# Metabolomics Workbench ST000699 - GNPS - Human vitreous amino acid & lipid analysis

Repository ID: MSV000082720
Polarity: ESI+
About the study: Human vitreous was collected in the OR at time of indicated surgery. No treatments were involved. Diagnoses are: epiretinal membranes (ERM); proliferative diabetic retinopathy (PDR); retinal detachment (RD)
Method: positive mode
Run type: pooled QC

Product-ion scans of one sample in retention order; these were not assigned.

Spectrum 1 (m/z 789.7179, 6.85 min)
# mass/charge,Relative intensity
184.0733,1000
185.0760,472
186.0775,339
787.0734,69
786.5981,48
187.0795,45

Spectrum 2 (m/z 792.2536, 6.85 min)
# mass/charge,Relative intensity
651.5305,1000
184.0727,62
786.6057,44
775.6024,43
780.5780,41

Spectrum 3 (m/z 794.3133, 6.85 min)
# mass/charge,Relative intensity
184.0732,1000
652.5389,881
653.5428,759
786.5978,714
784.5790,334
787.5995,312
788.6183,258
783.6104,236
760.5823,223
652.5164,170
792.0493,122
784.6504,122
784.6188,103
651.4051,100

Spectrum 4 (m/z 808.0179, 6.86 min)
# mass/charge,Relative intensity
786.5993,1000
787.6020,902
184.0728,495
788.6048,126
185.0758,43

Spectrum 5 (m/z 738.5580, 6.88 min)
# mass/charge,Relative intensity
361.2733,1000
378.2769,578
597.5245,316
484.2828,105
293.2822,49
203.1781,41

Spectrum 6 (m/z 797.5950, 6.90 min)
# mass/charge,Relative intensity
184.0727,1000
786.5986,494
185.0758,130
749.5120,89
625.5145,60
738.5133,54
614.5227,44

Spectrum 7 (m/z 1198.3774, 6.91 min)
# mass/charge,Relative intensity
1198.3751,1000
786.5990,215
788.6083,152
787.6024,149
808.5798,86
836.6169,78
789.6047,61
812.6221,51
184.0722,38
811.6102,38
774.5931,38
810.5916,28
775.5950,27
796.5941,27

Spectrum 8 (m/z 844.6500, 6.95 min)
# mass/charge,Relative intensity
786.5989,1000
184.0725,113

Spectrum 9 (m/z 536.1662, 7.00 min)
# mass/charge,Relative intensity
281.0517,1000
536.1677,956
519.1410,348
503.1064,339
415.0417,323
299.0588,251
326.9683,190
341.0238,157
147.0648,149
221.0836,95
207.0344,69
149.0468,66
399.0033,59
297.0892,54

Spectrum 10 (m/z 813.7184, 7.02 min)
# mass/charge,Relative intensity
184.0730,1000
185.0759,435
811.0084,247
124.9998,65
525.3745,44

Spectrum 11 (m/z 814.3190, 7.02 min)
# mass/charge,Relative intensity
184.0733,1000
185.0758,156

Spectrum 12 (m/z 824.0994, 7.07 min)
# mass/charge,Relative intensity
184.0733,1000
824.0979,192
813.6237,188
812.6124,148
185.0771,127
794.6092,119
765.6045,95

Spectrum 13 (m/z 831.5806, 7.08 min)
# mass/charge,Relative intensity
773.6259,1000
184.0742,300
772.6274,107
185.0762,70
801.5641,65
772.5292,62
528.3419,54
648.5773,52
785.5840,48
813.6744,44
809.5776,44

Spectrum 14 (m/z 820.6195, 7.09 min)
# mass/charge,Relative intensity
820.6240,1000
762.6006,632
184.0736,235

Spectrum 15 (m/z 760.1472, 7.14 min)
# mass/charge,Relative intensity
184.0730,1000

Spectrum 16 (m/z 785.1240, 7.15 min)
# mass/charge,Relative intensity
184.0728,1000
762.5987,139
781.6183,128
725.5059,118
763.6116,103
601.5157,96
759.6376,81
579.5374,50
764.6093,48
767.6340,47

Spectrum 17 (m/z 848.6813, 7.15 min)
# mass/charge,Relative intensity
790.6195,1000
184.0726,659
789.6172,127

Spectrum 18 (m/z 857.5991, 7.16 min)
# mass/charge,Relative intensity
857.6054,1000
799.6313,162
184.0731,73
528.2994,32
770.6154,21
798.6206,20
770.5703,15
738.4966,11
629.5293,10
770.5831,9
822.6036,8
798.5433,8
738.5353,8
528.3246,7

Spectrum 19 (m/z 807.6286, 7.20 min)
# mass/charge,Relative intensity
807.6287,1000
748.5607,191
624.5707,118
788.6144,36
504.3462,27
506.3599,24
184.0740,19
579.5315,11
605.5476,11
665.4561,10

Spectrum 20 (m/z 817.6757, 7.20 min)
# mass/charge,Relative intensity
817.6677,1000
184.0736,216
759.6324,112
758.5966,31
465.3481,26
758.5131,23
788.6148,20
815.0237,17
799.6848,15
810.6009,12
812.6121,11
811.5920,11
610.5919,10
789.6016,9

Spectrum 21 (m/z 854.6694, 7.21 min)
# mass/charge,Relative intensity
796.6195,1000
854.6743,193
184.0728,121
794.6215,44

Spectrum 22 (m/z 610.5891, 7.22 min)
# mass/charge,Relative intensity
575.4954,1000
610.5837,852
593.4921,206
59.0635,183
338.2832,140
534.5204,103
312.2653,102
311.2577,86
339.2802,80
313.2628,54

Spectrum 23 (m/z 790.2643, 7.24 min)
# mass/charge,Relative intensity
184.0731,1000
185.0762,145

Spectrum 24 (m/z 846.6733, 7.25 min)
# mass/charge,Relative intensity
788.6164,1000
184.0730,141

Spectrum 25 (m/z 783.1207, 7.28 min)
# mass/charge,Relative intensity
641.5502,1000
184.0689,812
429.2273,226
758.5572,225
723.5179,128
760.6031,75
641.5704,69

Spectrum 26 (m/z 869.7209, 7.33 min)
# mass/charge,Relative intensity
811.6663,1000
184.0727,154
869.7184,150

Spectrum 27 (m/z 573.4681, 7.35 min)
# mass/charge,Relative intensity
384.3189,1000
59.0632,702
356.2870,471
383.3042,279
412.3719,129
412.3494,114
411.3545,103
550.6362,89
550.6530,89
95.0873,87
127.1122,79
383.3250,50
327.2456,46
121.1083,42

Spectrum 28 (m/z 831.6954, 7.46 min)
# mass/charge,Relative intensity
831.6927,1000
773.6497,267
184.0734,244

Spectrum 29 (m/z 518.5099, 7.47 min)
# mass/charge,Relative intensity
357.2903,1000
518.5042,579
151.0967,576
329.2589,447
356.2894,370
328.2591,285
319.2898,268
89.0614,161
327.2516,154
357.2273,142
355.2867,141
133.0881,91
333.2916,91
127.1137,66

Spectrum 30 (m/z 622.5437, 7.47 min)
# mass/charge,Relative intensity
587.4996,1000
325.2731,352
337.2736,302
605.5157,225
323.2554,66
620.5280,58
339.2975,47

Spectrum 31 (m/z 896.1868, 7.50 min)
# mass/charge,Relative intensity
896.1803,1000
879.1611,887
773.0759,773
789.1161,532
685.0066,182
684.0021,121
596.9376,113
595.9398,113
771.0905,113
772.0745,107
837.6440,84
356.0750,73
865.0798,68
861.1296,68

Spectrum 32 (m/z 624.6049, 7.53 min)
# mass/charge,Relative intensity
624.6074,1000
589.5096,492
463.3759,297
327.2538,254
59.0624,175
607.5189,96
127.1151,63
339.2801,63
435.3407,61
588.4872,36
463.4067,32
245.2319,31

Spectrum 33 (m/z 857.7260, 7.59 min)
# mass/charge,Relative intensity
799.6661,1000
857.7180,202
184.0729,150

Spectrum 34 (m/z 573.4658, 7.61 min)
# mass/charge,Relative intensity
384.3156,1000
383.3105,798
412.3471,563
356.2917,500
573.4708,406
355.2878,327
538.4854,221
300.2621,210
59.0658,140
155.1376,86
412.3673,70
411.3430,70
86.1004,64
313.2737,61

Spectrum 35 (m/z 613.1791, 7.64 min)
# mass/charge,Relative intensity
613.1835,1000
356.0677,120
358.0722,113
357.0754,105
283.0486,74
355.0688,53
223.0839,34
287.0070,32
282.0551,32
267.9985,32
357.0534,31
269.9993,27
268.9926,25
284.0455,24

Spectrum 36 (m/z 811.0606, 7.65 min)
# mass/charge,Relative intensity
751.5756,1000
627.5841,513
750.5750,102
626.5797,86

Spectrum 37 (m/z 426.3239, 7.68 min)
# mass/charge,Relative intensity
426.3188,1000
417.3135,224
264.2690,199
162.9444,132
240.0322,38
104.1065,23
414.8284,22
118.9216,21
180.9578,20
294.2029,19
396.8195,16
86.0979,15
222.0200,15
184.0713,14

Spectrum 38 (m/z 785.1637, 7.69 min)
# mass/charge,Relative intensity
495.2649,1000
439.2093,711
551.3264,703
184.0727,664
663.4528,257
551.3047,211
607.3855,148
551.3479,141
607.4185,74

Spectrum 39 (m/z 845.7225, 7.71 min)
# mass/charge,Relative intensity
787.6654,1000
184.0728,169
845.7189,158

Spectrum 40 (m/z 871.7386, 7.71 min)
# mass/charge,Relative intensity
813.6817,1000
184.0730,149
871.7336,136
811.6569,51

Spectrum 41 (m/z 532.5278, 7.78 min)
# mass/charge,Relative intensity
532.5312,1000
515.4122,793
151.0958,484
329.2159,248
143.0156,213
371.2386,121
333.3038,98
327.2523,89
89.0609,89
497.3316,46
133.0838,37

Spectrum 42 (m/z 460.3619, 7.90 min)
# mass/charge,Relative intensity
299.2194,1000
460.3644,915
271.1901,514
327.2533,369
355.2860,342
127.1154,116
383.3166,62
425.3608,54

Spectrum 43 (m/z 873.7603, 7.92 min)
# mass/charge,Relative intensity
815.6903,1000
184.0729,149
814.5691,143
873.7692,141
843.6334,91
690.5894,62
801.6933,49

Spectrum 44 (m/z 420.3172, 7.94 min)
# mass/charge,Relative intensity
420.3207,1000
411.3165,341
325.0359,141
264.2649,128
312.9970,119
250.2476,89
162.9467,86
136.9391,52
180.9562,45
149.0257,41
313.0148,40
101.9474,23
385.3243,22
159.1185,14

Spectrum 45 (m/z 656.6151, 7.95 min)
# mass/charge,Relative intensity
656.6235,1000
309.0437,399
638.6157,313
591.3745,294
591.3869,201
621.4138,167
621.4269,154
467.4284,134
327.0695,124
88.1130,110
639.3148,104
621.4485,103
281.2414,92
467.4045,89

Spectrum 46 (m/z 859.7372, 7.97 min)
# mass/charge,Relative intensity
801.6840,1000
859.7336,217
184.0732,134

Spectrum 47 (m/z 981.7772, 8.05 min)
# mass/charge,Relative intensity
413.2676,1000
921.6312,591
591.5007,458
880.7072,446
964.7212,405
894.6960,395
899.6581,297
921.6607,246
928.7614,236
928.7285,201
617.5153,148
818.5294,132
925.5194,80
921.5289,80

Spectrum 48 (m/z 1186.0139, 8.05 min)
# mass/charge,Relative intensity
617.5077,1000
1186.0164,634
591.4941,422
644.5273,73

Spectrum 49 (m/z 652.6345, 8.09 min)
# mass/charge,Relative intensity
652.6266,1000
355.2866,351
617.5481,257
379.2842,164
575.5044,126
435.3521,121
59.0626,93
547.4714,93
407.3190,72
643.5167,67
519.4451,52
463.3645,43
617.6070,40
491.4201,40

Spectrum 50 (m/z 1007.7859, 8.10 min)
# mass/charge,Relative intensity
617.5104,1000
413.2657,654
1007.7846,601

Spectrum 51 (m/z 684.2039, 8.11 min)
# mass/charge,Relative intensity
684.2023,1000
429.0890,322
341.0183,192
355.0701,154
221.0837,54
281.0513,34
359.0284,31
400.9858,23
207.0327,19
266.9992,19
295.1033,14

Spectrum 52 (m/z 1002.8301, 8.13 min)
# mass/charge,Relative intensity
838.6842,1000
391.2831,942
577.5156,430
1002.8436,329
925.6430,261
942.6511,244
816.7505,168
985.7037,138
693.4824,129
644.5294,124
985.6410,115
925.6728,112
279.1534,110
837.6846,106

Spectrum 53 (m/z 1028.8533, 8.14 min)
# mass/charge,Relative intensity
603.5337,1000
638.5697,722
391.2840,637
1028.8463,154
339.2886,124
149.0237,76
279.1595,66
621.5511,59
1011.7474,40

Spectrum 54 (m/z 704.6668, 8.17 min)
# mass/charge,Relative intensity
704.6659,1000
628.5906,113
59.0623,79
184.0714,65
646.6204,57
369.3578,29
702.4889,27

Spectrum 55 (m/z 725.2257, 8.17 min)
# mass/charge,Relative intensity
725.2199,1000
59.0634,181
643.5275,78
643.5426,26

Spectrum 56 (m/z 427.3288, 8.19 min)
# mass/charge,Relative intensity
427.3287,1000
418.3206,259
264.2686,140
162.9481,128
240.0328,42
104.1067,34
418.3425,28
118.9245,18
180.9537,18
180.9670,18

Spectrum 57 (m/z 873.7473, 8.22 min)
# mass/charge,Relative intensity
815.6995,1000
873.7527,192
184.0734,156

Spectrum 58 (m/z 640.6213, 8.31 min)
# mass/charge,Relative intensity
640.6226,1000
605.5425,280
622.6094,256
604.5961,38
623.3178,28
340.2879,28
341.2957,27
250.1767,23
605.5782,21
341.3116,20
282.2772,20
300.2895,18
339.2842,18
622.6593,15

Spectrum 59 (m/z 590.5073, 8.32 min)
# mass/charge,Relative intensity
236.2355,1000
59.0637,611
200.2358,422
572.5768,331
250.2521,269
60.0633,148
549.4139,100
371.3587,82
59.0856,49

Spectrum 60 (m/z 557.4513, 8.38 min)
# mass/charge,Relative intensity
557.4492,1000
59.0634,456

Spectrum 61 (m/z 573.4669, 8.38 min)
# mass/charge,Relative intensity
384.3198,1000
59.0623,829
383.3163,710
412.3400,387
356.2893,270
411.3328,145
328.2545,144
355.2800,135
355.2920,90
182.1857,86
57.0803,84
412.3639,64
155.1504,59

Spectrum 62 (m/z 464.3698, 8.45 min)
# mass/charge,Relative intensity
464.3636,1000
74.0987,916
434.3311,786
425.3336,406
149.0231,280
434.8460,205
447.3589,139
447.4052,69

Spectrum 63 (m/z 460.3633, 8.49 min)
# mass/charge,Relative intensity
299.2214,1000
460.3605,839
327.2549,448
271.1881,438
355.2885,396
299.1862,88
127.1169,53
243.1562,45
355.2623,41
345.3338,40

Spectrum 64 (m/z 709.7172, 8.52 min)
# mass/charge,Relative intensity
709.7161,1000
88.1136,298
604.5993,152
622.6156,86
264.2679,23
586.6025,16
692.4992,15

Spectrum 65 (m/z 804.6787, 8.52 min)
# mass/charge,Relative intensity
804.6772,1000
414.2712,387
413.2681,357
184.0728,141
369.3504,116
744.4998,73
787.6340,58
744.5670,28
414.1897,25
621.4777,21
577.5123,20
301.1533,18
357.1662,16

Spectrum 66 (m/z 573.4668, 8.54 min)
# mass/charge,Relative intensity
384.3172,1000
383.3140,542
412.3463,352
411.3458,336
59.0622,286
355.2904,145
155.1451,124
538.5245,110
149.0224,72
356.2759,67
556.5522,56
59.0704,55

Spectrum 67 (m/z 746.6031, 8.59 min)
# mass/charge,Relative intensity
746.5956,1000
369.3504,135
432.3503,126
450.3651,48
492.3780,23
668.5750,16
343.2344,11
184.0773,10
175.1473,8
686.5879,8
430.3305,6

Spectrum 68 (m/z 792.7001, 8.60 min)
# mass/charge,Relative intensity
88.1122,1000
493.3834,828
519.4015,794
603.5324,543
491.3725,511
577.5207,386
495.4068,351
641.5515,345
775.6210,295
775.6351,211
607.5601,209
732.6124,197
310.3186,176
641.5342,115

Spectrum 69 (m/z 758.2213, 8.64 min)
# mass/charge,Relative intensity
758.2211,1000
281.0512,212
503.1073,193
429.0888,135
341.0180,100
355.0709,86
415.0369,85
221.0835,47
299.0613,43
147.0653,19
326.9659,17
359.0278,15
295.1022,13
207.0315,12

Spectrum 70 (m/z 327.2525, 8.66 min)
# mass/charge,Relative intensity
327.2537,1000
266.9892,324
127.1103,211
57.0750,154
224.9891,88
153.0715,61
310.2237,58
224.9631,44
215.0325,29
251.0450,21
215.0232,19
77.0404,17
152.0709,16
59.0607,15

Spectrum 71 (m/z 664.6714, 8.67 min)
# mass/charge,Relative intensity
664.6688,1000
646.6335,718
646.6569,281
628.6276,247
552.3318,171
647.5453,171
647.6801,143
278.2812,119
629.5425,98
279.2881,80
646.5797,71
629.5203,70
59.0618,57
265.2692,46

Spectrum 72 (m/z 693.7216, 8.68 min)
# mass/charge,Relative intensity
658.5821,1000
693.7156,880
625.6403,585
676.5811,437
88.1119,407
337.2794,349
658.6047,332
396.3488,204
675.6542,190
676.5405,190
262.2567,95
630.6161,73
607.5980,72
252.2731,70

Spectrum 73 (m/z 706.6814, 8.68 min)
# mass/charge,Relative intensity
706.6812,1000
407.3182,149
409.3291,147
601.5266,138
671.5578,122
689.5686,111
411.3477,99
385.3457,97
433.3277,93
59.0636,89
333.2740,86
620.6348,66
547.4762,63
435.3430,52

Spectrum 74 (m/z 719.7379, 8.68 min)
# mass/charge,Relative intensity
632.5971,1000
369.3509,793
659.6227,707
88.1125,636
333.2089,502
370.3575,382
607.4623,377
660.6262,314
702.5617,243
651.6515,234
334.2046,168
651.6353,156
370.3445,147
59.0632,141

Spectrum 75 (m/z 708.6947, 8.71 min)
# mass/charge,Relative intensity
708.6983,1000
667.3227,282
691.4852,198
59.0622,163
691.5024,113
88.1135,71
603.5343,71
392.2206,57
191.1767,40
335.2813,39
673.5042,37
667.3539,37
69.0444,24

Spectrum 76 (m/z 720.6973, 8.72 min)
# mass/charge,Relative intensity
720.6957,1000
579.5394,165
59.0623,131
369.3476,117
703.5663,93
370.3577,54
335.2309,45
313.1494,40
685.5936,37
644.6236,36
573.4995,34
88.1151,25
423.3675,22
313.1625,19

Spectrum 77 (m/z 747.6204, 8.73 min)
# mass/charge,Relative intensity
747.6112,1000
370.3568,341
369.3528,232
687.5277,104
147.1185,64
712.5795,50
687.2150,22
357.2058,21
175.1492,19
135.1138,19
163.1502,18
215.1742,17
369.3764,16
729.5920,15

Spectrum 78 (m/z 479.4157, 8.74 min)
# mass/charge,Relative intensity
88.1131,1000
89.1164,218

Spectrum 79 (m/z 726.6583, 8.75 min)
# mass/charge,Relative intensity
726.6541,1000
88.1126,365
691.6036,100
668.6175,65
709.6016,62
371.3582,53
370.3523,49
59.0619,46
369.3545,40
165.0898,38
542.8787,29
523.4793,29
495.4566,19
414.2663,17

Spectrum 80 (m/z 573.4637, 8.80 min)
# mass/charge,Relative intensity
384.3167,1000
412.3498,353
383.3196,172
356.2856,169
59.0622,111
411.3454,97
411.3832,81
355.2810,74
155.1412,63
356.3092,60
299.2281,41
102.1274,40

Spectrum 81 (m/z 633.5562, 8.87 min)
# mass/charge,Relative intensity
429.3724,1000
445.3684,300
264.2664,134
633.5511,109
265.2697,107
615.6208,60
488.4383,60
165.0893,47
430.3786,46

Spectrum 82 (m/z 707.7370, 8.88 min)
# mass/charge,Relative intensity
707.7382,1000
88.1133,473
690.5982,391
434.3370,138
672.5760,129
639.6525,112
620.6234,110
368.3484,85
648.5435,84
648.5758,84
524.4866,76
386.3499,65
672.6011,57
59.0629,33

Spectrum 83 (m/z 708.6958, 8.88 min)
# mass/charge,Relative intensity
708.6973,1000
411.3452,150
491.4099,145
519.4406,141
59.0628,103
547.4741,50
463.3857,30
437.3573,28
632.6320,27
409.3300,21
691.5883,17
667.2393,16
493.4263,15
465.3980,14

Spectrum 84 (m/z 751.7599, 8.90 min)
# mass/charge,Relative intensity
751.7637,1000
102.1280,482
632.6258,60
88.1143,37
650.6472,29
634.6474,28
633.6351,21

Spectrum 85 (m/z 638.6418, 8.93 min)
# mass/charge,Relative intensity
638.6392,1000
620.6263,685
621.3041,136
302.3075,63
602.6264,62
354.3709,59
284.2935,50
370.3585,48
266.2852,44
264.2674,36

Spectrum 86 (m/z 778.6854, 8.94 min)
# mass/charge,Relative intensity
743.6196,1000
575.5036,410
761.6335,355
672.6221,217
491.3388,193
473.3354,190
88.1129,170
547.4656,163
221.0473,84
731.5692,80
461.2879,70
237.0404,68
129.1009,54
519.4493,50

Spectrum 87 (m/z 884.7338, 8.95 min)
# mass/charge,Relative intensity
884.7302,1000
867.7023,197
849.6962,105
589.4827,77
587.4665,76
184.0712,70
613.4839,59
573.4789,51
601.5190,34
597.4852,31
585.4518,25
523.4714,24
549.4898,21
569.4445,21

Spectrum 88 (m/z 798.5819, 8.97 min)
# mass/charge,Relative intensity
391.2848,1000
149.0231,201
279.1624,106
798.5812,93
167.0323,71
694.6044,50
261.1494,42

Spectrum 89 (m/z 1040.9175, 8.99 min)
# mass/charge,Relative intensity
632.6323,1000
650.6447,463
264.2686,67
614.6229,52

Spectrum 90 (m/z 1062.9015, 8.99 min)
# mass/charge,Relative intensity
672.6260,1000
1062.9011,583
413.2665,104
1045.8392,103

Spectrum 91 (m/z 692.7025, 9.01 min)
# mass/charge,Relative intensity
692.7023,1000
657.5837,123
59.0635,115
675.5879,37
393.3351,25
675.6601,21
339.2883,20
674.6346,20
674.6578,14
307.2721,13
634.6653,13
577.5247,12
301.1418,11
675.3674,11
